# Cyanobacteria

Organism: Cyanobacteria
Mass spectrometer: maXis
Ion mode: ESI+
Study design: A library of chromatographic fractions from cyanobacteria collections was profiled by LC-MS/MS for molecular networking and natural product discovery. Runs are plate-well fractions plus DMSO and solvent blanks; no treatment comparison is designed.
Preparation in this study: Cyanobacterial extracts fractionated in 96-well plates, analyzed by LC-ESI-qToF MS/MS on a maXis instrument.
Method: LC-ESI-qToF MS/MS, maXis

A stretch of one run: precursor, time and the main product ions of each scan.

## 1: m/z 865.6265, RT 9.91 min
BEGIN PEAKS
865.619/100;
226.952/6;
666.412/4;
572.769/3;
252.880/3;
367.246/3;
567.276/3;
862.672/3;
174.054/3;
221.971/3;
615.417/3;
863.557/3;
354.138/3;
202.073/3
END PEAKS

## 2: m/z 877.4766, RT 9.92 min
BEGIN PEAKS
877.469/100;
583.249/25;
621.243/19;
453.304/13;
262.930/12;
377.264/12;
812.471/12;
311.220/11;
362.921/11;
377.021/11;
540.874/11;
649.499/11;
413.303/10;
741.393/10
END PEAKS

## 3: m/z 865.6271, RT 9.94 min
BEGIN PEAKS
865.621/100;
861.672/6;
862.669/3;
226.948/3;
862.532/2;
861.528/2;
837.473/2;
781.297/2;
624.732/2;
158.965/2;
863.431/2;
863.575/2;
570.356/2;
295.186/1
END PEAKS

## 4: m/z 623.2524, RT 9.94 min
BEGIN PEAKS
623.248/100;
536.240/78;
537.243/48;
538.244/18;
501.225/18;
502.226/17;
551.263/16;
519.241/14;
621.406/12;
491.208/11;
563.222/10;
580.262/10;
263.818/9;
475.240/9
END PEAKS

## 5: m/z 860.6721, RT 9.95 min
BEGIN PEAKS
860.668/100;
839.491/39;
331.164/27;
133.106/25;
592.358/25;
512.859/25;
624.227/24;
635.445/24;
524.298/23;
858.584/23;
419.252/22;
476.145/22;
681.161/22;
640.678/22
END PEAKS

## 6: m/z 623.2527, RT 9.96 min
BEGIN PEAKS
623.249/100;
536.239/46;
537.247/20;
551.266/20;
501.235/19;
539.250/17;
563.236/16;
580.256/15;
538.252/13;
502.224/12;
621.520/12;
620.394/12;
226.950/11;
520.245/9
END PEAKS

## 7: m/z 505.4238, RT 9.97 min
BEGIN PEAKS
505.420/100;
184.884/18;
438.408/18;
503.327/18;
176.983/10;
224.009/9;
221.200/9;
503.795/9;
147.046/9;
180.163/9;
278.762/9;
317.154/9;
371.158/9;
503.495/9
END PEAKS

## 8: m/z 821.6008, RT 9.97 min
BEGIN PEAKS
821.593/100;
818.616/7;
818.648/5;
808.647/5;
819.516/5;
817.651/4;
563.386/4;
819.652/4;
817.531/4;
315.232/4;
274.162/4;
611.784/3;
752.200/3;
198.976/3
END PEAKS

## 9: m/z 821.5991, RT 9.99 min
BEGIN PEAKS
821.596/100;
801.603/2;
819.492/2;
817.447/2;
489.320/1;
818.485/1;
817.652/1;
819.575/1;
757.926/1;
817.508/1;
509.386/1;
434.296/1;
170.099/1;
451.315/1
END PEAKS

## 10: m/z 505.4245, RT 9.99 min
BEGIN PEAKS
505.421/100;
437.240/23;
437.287/14;
373.217/13;
105.070/12;
438.227/12;
116.053/12;
284.327/12;
109.860/11;
439.389/11;
269.023/11;
415.223/10;
188.109/10;
388.850/10
END PEAKS

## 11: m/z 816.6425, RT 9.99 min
BEGIN PEAKS
816.642/100;
814.578/23;
379.921/19;
102.050/18;
198.978/18;
662.411/18;
229.135/18;
263.202/18;
331.276/18;
326.221/18;
573.403/17;
813.497/17;
149.127/17;
410.097/16
END PEAKS

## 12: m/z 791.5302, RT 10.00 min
BEGIN PEAKS
791.524/100;
497.303/18;
474.376/16;
535.293/12;
789.446/12;
313.265/11;
750.557/11;
620.409/10;
243.083/10;
498.311/10;
710.373/9;
592.823/9;
701.500/9;
709.371/8
END PEAKS

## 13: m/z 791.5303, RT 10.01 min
BEGIN PEAKS
791.526/100;
497.306/20;
226.952/17;
362.925/12;
789.602/12;
535.291/11;
774.576/11;
299.253/10;
424.239/10;
498.302/9;
173.113/9;
789.557/9;
583.878/8;
495.291/8
END PEAKS

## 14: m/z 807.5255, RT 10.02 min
BEGIN PEAKS
807.518/100;
226.955/27;
497.307/26;
681.417/23;
761.479/18;
682.422/17;
498.308/16;
679.443/16;
762.482/15;
721.445/15;
789.519/14;
580.330/14;
805.600/13;
611.383/12
END PEAKS

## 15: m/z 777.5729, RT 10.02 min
BEGIN PEAKS
777.568/100;
226.949/8;
158.965/8;
774.587/5;
758.581/5;
413.262/4;
501.342/4;
621.396/4;
288.178/4;
409.396/4;
736.265/4;
664.909/3;
193.093/3;
412.996/3
END PEAKS

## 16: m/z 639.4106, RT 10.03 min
BEGIN PEAKS
639.403/100;
488.216/13;
570.308/12;
273.185/12;
535.251/12;
503.139/11;
594.763/11;
364.928/11;
303.114/10;
451.945/10;
616.267/10;
243.939/10;
321.151/10;
298.094/10
END PEAKS

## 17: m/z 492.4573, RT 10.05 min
BEGIN PEAKS
492.457/100;
473.313/33;
474.323/18;
305.131/17;
362.191/14;
361.335/14;
490.353/12;
413.260/10;
249.062/9;
475.327/9;
417.253/8;
135.123/8;
489.388/8;
418.259/8
END PEAKS

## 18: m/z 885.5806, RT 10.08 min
BEGIN PEAKS
495.299/100;
413.264/24;
496.305/17;
494.561/13;
226.953/9;
414.262/8;
497.296/7;
495.576/7;
496.570/7;
411.473/7;
882.597/6;
634.754/6;
693.361/6;
324.215/5
END PEAKS

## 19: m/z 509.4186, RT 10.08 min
BEGIN PEAKS
509.418/100;
507.329/34;
507.438/16;
507.805/14;
195.004/13;
402.423/12;
201.073/12;
499.388/11;
170.049/11;
196.017/11;
155.059/11;
254.293/9;
475.373/9;
500.353/9
END PEAKS

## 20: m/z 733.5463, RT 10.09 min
BEGIN PEAKS
733.542/100;
226.955/7;
417.774/6;
419.268/5;
395.309/5;
327.289/5;
393.181/5;
149.100/5;
220.934/5;
730.807/5;
133.088/5;
529.273/5;
478.824/5;
143.084/4
END PEAKS

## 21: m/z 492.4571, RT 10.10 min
BEGIN PEAKS
492.453/100;
490.482/19;
489.394/19;
473.317/13;
461.921/13;
409.331/12;
490.884/11;
235.169/10;
178.118/10;
282.125/10;
335.167/10;
229.159/10;
244.785/10;
419.402/10
END PEAKS

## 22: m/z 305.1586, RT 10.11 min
BEGIN PEAKS
305.157/100;
303.143/12;
131.922/7;
169.000/7;
261.834/6;
303.115/6;
137.920/5;
282.048/5;
208.199/5;
201.135/4
END PEAKS

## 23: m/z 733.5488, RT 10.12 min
BEGIN PEAKS
733.541/100;
226.951/13;
158.960/12;
148.103/8;
455.349/8;
539.251/7;
90.971/7;
323.885/7;
334.206/7;
395.292/7;
721.503/7;
594.375/7;
698.501/7;
177.094/7
END PEAKS

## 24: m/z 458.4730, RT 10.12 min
BEGIN PEAKS
458.469/100;
393.207/14;
164.122/12;
121.066/11;
388.387/10;
183.055/10;
291.233/10;
455.279/10;
189.079/9;
456.257/9;
303.104/8;
320.875/8;
388.841/8;
452.779/8
END PEAKS

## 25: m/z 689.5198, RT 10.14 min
BEGIN PEAKS
689.515/100;
687.397/11;
380.752/9;
687.571/8;
362.928/8;
651.496/8;
139.068/8;
687.528/8;
219.157/8;
301.108/8;
599.350/8;
509.126/7;
380.151/7;
686.455/7
END PEAKS

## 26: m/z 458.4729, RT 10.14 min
BEGIN PEAKS
458.470/100;
213.098/10;
390.397/10;
392.094/9;
124.071/9;
355.196/9;
455.316/9;
387.697/8;
209.228/8;
393.212/8;
320.861/8;
388.397/8;
456.748/8;
258.989/7
END PEAKS

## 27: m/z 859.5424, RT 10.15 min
BEGIN PEAKS
859.538/100;
388.897/13;
503.240/13;
362.923/11;
522.594/10;
155.035/9;
249.121/9;
523.596/9;
723.480/8;
388.296/8;
611.470/8;
724.444/8;
857.535/8;
158.965/8
END PEAKS

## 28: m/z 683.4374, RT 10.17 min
BEGIN PEAKS
683.436/100;
681.452/15;
362.924/15;
226.951/14;
618.737/11;
613.328/11;
236.237/11;
456.847/11;
243.139/10;
680.444/10;
346.785/10;
492.386/9;
243.943/9;
550.963/9
END PEAKS

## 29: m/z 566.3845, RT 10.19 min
BEGIN PEAKS
288.084/100;
566.383/86;
430.917/19;
226.950/18;
362.926/16;
564.337/14;
158.964/14;
289.088/12;
285.245/11;
294.938/10;
543.295/10;
178.996/8;
529.334/8;
284.806/7
END PEAKS

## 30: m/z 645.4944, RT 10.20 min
BEGIN PEAKS
645.494/100;
643.372/16;
577.328/12;
233.227/11;
643.532/11;
360.320/11;
633.392/11;
588.848/10;
469.482/10;
607.549/10;
238.902/9;
263.235/9;
362.382/9;
626.538/9
END PEAKS

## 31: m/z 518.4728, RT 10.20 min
BEGIN PEAKS
518.471/100;
270.319/51;
516.365/33;
105.068/30;
227.200/17;
425.372/17;
486.288/17;
209.038/16;
314.954/16;
264.062/16;
427.398/16;
459.313/16;
122.093/15;
515.555/15
END PEAKS

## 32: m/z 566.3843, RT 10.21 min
BEGIN PEAKS
566.381/100;
288.084/63;
226.951/22;
362.926/18;
289.087/11;
430.914/10;
563.332/9;
564.329/7;
294.943/6;
564.501/4;
111.043/4;
159.037/4;
313.264/4;
285.243/3
END PEAKS

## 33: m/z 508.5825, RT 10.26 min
BEGIN PEAKS
508.581/100;
506.472/29;
441.296/6;
505.299/6;
506.365/5;
506.562/5;
437.230/4;
226.950/4;
251.041/4;
475.330/4;
282.313/4;
105.066/3;
441.255/3;
313.744/3
END PEAKS

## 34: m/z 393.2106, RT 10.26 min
BEGIN PEAKS
393.208/100;
391.173/12;
260.150/10;
149.023/9;
166.975/9;
331.310/9;
195.121/8;
391.333/8;
158.962/8;
326.883/8;
322.848/7;
316.850/7;
179.980/6;
343.177/6
END PEAKS

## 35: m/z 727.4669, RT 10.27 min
BEGIN PEAKS
727.469/100;
236.145/18;
724.568/18;
725.573/18;
474.377/12;
705.481/12;
707.621/9;
723.496/9;
454.298/9;
253.069/8;
711.704/8;
158.960/8;
584.877/8;
105.996/7
END PEAKS

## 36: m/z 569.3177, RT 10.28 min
BEGIN PEAKS
569.319/100;
226.952/26;
158.963/24;
301.175/23;
362.931/23;
315.185/18;
294.943/18;
567.503/15;
200.957/13;
567.413/13;
567.704/12;
567.327/12;
289.098/12;
284.296/11
END PEAKS

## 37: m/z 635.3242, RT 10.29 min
BEGIN PEAKS
635.326/100;
562.285/29;
561.285/28;
563.304/26;
158.965/25;
430.915/24;
226.953/24;
633.446/17;
362.927/17;
633.479/11;
461.270/11;
533.261/10;
537.255/10;
608.288/9
END PEAKS

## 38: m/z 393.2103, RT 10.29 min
BEGIN PEAKS
393.209/100;
391.704/8;
262.196/7;
391.161/7;
228.047/7;
325.133/7;
150.023/6;
167.034/6;
391.129/6;
97.062/6;
256.915/6;
189.083/6;
86.052/5;
391.318/5
END PEAKS

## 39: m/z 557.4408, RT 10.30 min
BEGIN PEAKS
557.439/100;
554.373/15;
555.365/12;
554.520/8;
393.207/8;
555.878/7;
164.069/7;
371.221/7;
235.250/7;
496.382/7;
120.002/7;
393.692/7;
408.761/7;
474.983/7
END PEAKS

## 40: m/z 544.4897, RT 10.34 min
BEGIN PEAKS
544.487/100;
404.250/10;
516.838/10;
226.872/9;
409.678/9;
541.537/9;
493.264/9;
462.230/8;
435.216/8;
530.368/8;
481.279/8;
493.772/8;
105.068/7;
228.085/7
END PEAKS

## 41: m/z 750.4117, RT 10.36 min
BEGIN PEAKS
709.378/100;
711.382/50;
710.383/49;
712.382/18;
226.953/16;
693.352/13;
750.412/11;
474.379/10;
734.594/9;
236.146/6;
746.848/5;
748.544/5;
735.601/5;
685.459/5
END PEAKS

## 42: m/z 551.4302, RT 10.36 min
BEGIN PEAKS
551.425/100;
549.404/16;
287.310/10;
397.285/9;
199.096/9;
209.156/9;
230.995/9;
345.029/8;
419.872/8;
424.111/8;
471.233/8;
111.044/8;
482.261/8;
517.422/8
END PEAKS

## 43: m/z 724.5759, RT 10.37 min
BEGIN PEAKS
724.568/100;
236.145/63;
721.516/62;
722.517/58;
705.504/33;
536.265/32;
158.102/32;
629.358/32;
456.365/31;
701.797/30;
237.161/27;
424.333/26;
441.392/25;
475.366/25
END PEAKS

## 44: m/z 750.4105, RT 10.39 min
BEGIN PEAKS
709.380/100;
710.380/53;
711.379/48;
712.381/26;
693.357/15;
748.525/14;
474.377/11;
734.587/11;
746.839/11;
747.539/7;
713.376/6;
750.409/6;
660.522/5;
158.967/5
END PEAKS

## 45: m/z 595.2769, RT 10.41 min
BEGIN PEAKS
535.268/100;
595.271/77;
536.274/36;
534.263/27;
461.231/18;
388.844/10;
525.291/10;
507.277/9;
184.890/9;
435.266/9;
447.216/8;
433.193/8;
508.275/7;
554.208/7
END PEAKS

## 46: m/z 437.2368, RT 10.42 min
BEGIN PEAKS
437.233/100;
320.847/12;
434.285/10;
223.078/9;
374.252/8;
434.362/8;
309.327/8;
322.904/8;
215.823/8;
252.869/7;
174.950/7;
184.888/7;
321.857/7;
435.339/7
END PEAKS

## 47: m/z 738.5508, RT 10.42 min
BEGIN PEAKS
738.557/100;
226.950/83;
474.375/60;
666.513/58;
735.507/57;
401.917/46;
736.109/44;
320.872/43;
634.889/43;
158.963/43;
541.509/42;
183.107/40;
464.286/40;
257.109/38
END PEAKS

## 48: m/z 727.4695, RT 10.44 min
BEGIN PEAKS
727.469/100;
724.505/17;
725.492/16;
725.591/14;
723.489/12;
725.437/11;
724.579/11;
330.716/10;
424.477/10;
261.255/9;
288.189/9;
143.089/9;
561.360/9;
317.031/8
END PEAKS

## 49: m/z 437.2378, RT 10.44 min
BEGIN PEAKS
437.233/100;
435.333/11;
406.216/10;
184.885/10;
155.067/9;
105.068/8;
320.859/8;
295.129/8;
253.880/7;
269.134/7;
342.705/7;
434.222/7;
182.042/7;
230.113/6
END PEAKS

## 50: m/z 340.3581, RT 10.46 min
BEGIN PEAKS
340.358/100;
338.338/11;
323.171/9;
135.002/7;
275.863/7;
235.109/6;
321.322/6;
130.122/5;
271.110/5;
301.074/5;
338.232/5;
275.073/5
END PEAKS

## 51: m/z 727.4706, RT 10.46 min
BEGIN PEAKS
727.465/100;
725.520/29;
708.570/16;
724.563/15;
725.576/15;
562.462/14;
320.865/13;
661.484/13;
456.842/12;
463.245/12;
166.071/10;
488.837/9;
321.875/9;
186.122/9
END PEAKS

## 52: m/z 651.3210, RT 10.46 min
BEGIN PEAKS
651.313/100;
578.285/24;
579.281/22;
649.544/17;
648.418/14;
478.239/13;
577.285/13;
633.299/12;
436.227/12;
561.295/12;
649.504/12;
564.269/11;
648.468/11;
379.015/10
END PEAKS

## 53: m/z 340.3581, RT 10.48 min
BEGIN PEAKS
340.356/100;
338.338/8;
321.315/7;
166.017/6;
151.073/5;
282.985/5;
172.007/5
END PEAKS

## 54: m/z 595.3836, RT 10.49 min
BEGIN PEAKS
595.381/100;
525.276/13;
593.528/13;
503.237/12;
388.855/11;
489.219/10;
592.531/9;
311.698/9;
489.399/9;
593.414/9;
231.192/8;
562.858/8;
578.519/8;
184.890/8
END PEAKS

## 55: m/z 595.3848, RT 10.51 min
BEGIN PEAKS
595.380/100;
525.287/20;
226.949/19;
593.230/14;
441.302/14;
456.845/14;
252.876/13;
593.340/13;
191.041/12;
593.423/12;
184.894/11;
593.530/11;
217.105/11;
430.959/11
END PEAKS

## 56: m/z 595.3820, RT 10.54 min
BEGIN PEAKS
595.378/100;
525.284/22;
252.876/18;
591.374/15;
158.967/15;
593.427/14;
593.502/14;
252.174/13;
127.149/12;
457.356/11;
320.860/11;
547.262/11;
216.918/10;
254.886/10
END PEAKS

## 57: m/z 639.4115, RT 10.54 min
BEGIN PEAKS
639.407/100;
569.309/12;
171.063/11;
637.403/9;
570.347/9;
310.185/8;
279.181/8;
390.249/7;
317.243/7;
591.264/7;
409.783/7;
635.501/7;
466.437/6;
144.083/6
END PEAKS

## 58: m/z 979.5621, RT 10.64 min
BEGIN PEAKS
911.570/100;
912.576/49;
226.951/34;
913.573/29;
441.298/25;
442.305/18;
495.563/14;
631.331/14;
633.351/12;
824.327/11;
632.345/11;
439.138/11;
812.814/11;
502.863/10
END PEAKS

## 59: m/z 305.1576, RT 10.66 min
BEGIN PEAKS
305.157/100;
303.141/15;
303.105/9;
283.089/7;
250.180/6;
145.134/6;
169.000/6;
226.957/5;
265.765/5;
273.017/5;
302.131/5
END PEAKS

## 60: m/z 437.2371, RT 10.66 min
BEGIN PEAKS
437.237/100;
320.863/10;
435.373/7;
148.086/6;
434.257/6;
184.891/6;
406.213/5;
434.222/5;
321.868/5;
237.029/5;
253.880/5;
434.449/5;
435.347/5;
46.904/5
END PEAKS
